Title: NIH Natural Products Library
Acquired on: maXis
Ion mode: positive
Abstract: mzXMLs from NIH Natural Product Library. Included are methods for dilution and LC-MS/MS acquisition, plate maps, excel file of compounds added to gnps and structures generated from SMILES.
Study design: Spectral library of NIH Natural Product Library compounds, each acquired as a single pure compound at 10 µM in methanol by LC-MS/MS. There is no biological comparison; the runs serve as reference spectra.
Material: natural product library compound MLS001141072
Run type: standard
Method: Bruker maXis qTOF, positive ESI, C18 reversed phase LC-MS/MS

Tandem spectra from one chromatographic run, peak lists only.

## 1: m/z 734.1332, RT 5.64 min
strong (>30%): 156.952 164.111 236.973 279.172 311.194 321.252 323.152 324.156 391.153 437.184 438.206 455.043 466.819 469.071 485.814 511.217 554.764 562.120 565.154 617.319 618.290 619.370

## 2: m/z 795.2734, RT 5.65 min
strong (>30%): 221.199 301.161 369.122 371.239 395.812 431.788 435.166 457.134 462.131 499.144 511.996 516.152 517.071 524.319 580.645 621.293 627.465 633.602 639.955 657.281 703.326 738.205

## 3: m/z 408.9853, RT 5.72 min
strong (>30%): 175.037 217.083 227.069 245.079
medium (5-30%): 128.064 141.071 143.065 147.043 153.069 159.038 162.041 187.037 187.071 189.056 199.037 199.072 215.074 218.081 228.074 243.118 246.087 309.073

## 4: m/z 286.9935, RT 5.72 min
strong (>30%): 128.061 147.044 159.076 175.037 227.064 245.079
medium (5-30%): 133.028 133.058 135.040 142.118 143.088 154.076 172.044 184.052 187.034 189.014 199.033 199.073 212.129 217.109 218.052 246.085

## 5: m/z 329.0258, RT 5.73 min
strong (>30%): 131.048 175.037 187.037
medium (5-30%): 119.046 132.051 147.045 159.043 160.047 165.064 168.051 173.058 187.072 188.039 201.051 211.072 229.083 230.083
weak (<5%): 128.060 156.094 190.154 213.048 214.062

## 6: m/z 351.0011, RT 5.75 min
strong (>30%): 113.033 126.970 138.998 155.051 157.012 159.045 161.008 167.059 169.059 173.028 173.060 175.038 187.043 188.033 193.066 227.066 229.080 230.078 245.081 251.058 294.292 318.036

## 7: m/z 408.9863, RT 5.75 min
strong (>30%): 175.037 227.068 245.079
medium (5-30%): 102.983 139.003 141.149 143.051 168.053 171.083 181.064 187.036 199.076 202.088 211.023 217.082 228.076 229.079 246.084 251.068 309.075 310.070
weak (<5%): 153.072

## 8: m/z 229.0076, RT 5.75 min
strong (>30%): 99.007
medium (5-30%): 103.057 105.070 116.056 119.050 131.048 132.053 147.044 152.061 155.085 158.071 159.041 171.038 175.036 187.037 213.050
weak (<5%): 98.937 115.967 141.071 172.053 182.996 201.056

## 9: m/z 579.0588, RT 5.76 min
strong (>30%): 251.123 351.117
medium (5-30%): 252.126 352.119
weak (<5%): 229.085

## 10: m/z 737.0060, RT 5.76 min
strong (>30%): 245.078 309.071 409.123
medium (5-30%): 227.068 228.070 229.083 246.081 287.089 310.076 410.126
weak (<5%): 467.132

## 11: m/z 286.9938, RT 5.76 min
strong (>30%): 128.061 131.050 175.037 245.082
medium (5-30%): 110.973 115.050 119.051 129.080 139.922 141.066 147.043 148.987 159.044 171.047 173.052 176.039 185.018 185.078 187.038 197.052 199.073 240.154

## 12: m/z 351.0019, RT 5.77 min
strong (>30%): 140.028 157.020 159.042 176.021 187.040 188.033 229.081
medium (5-30%): 116.060 130.077 131.043 132.062 139.113 147.166 167.039 172.045 175.035 185.053 187.074 200.862 204.973 252.113 299.055
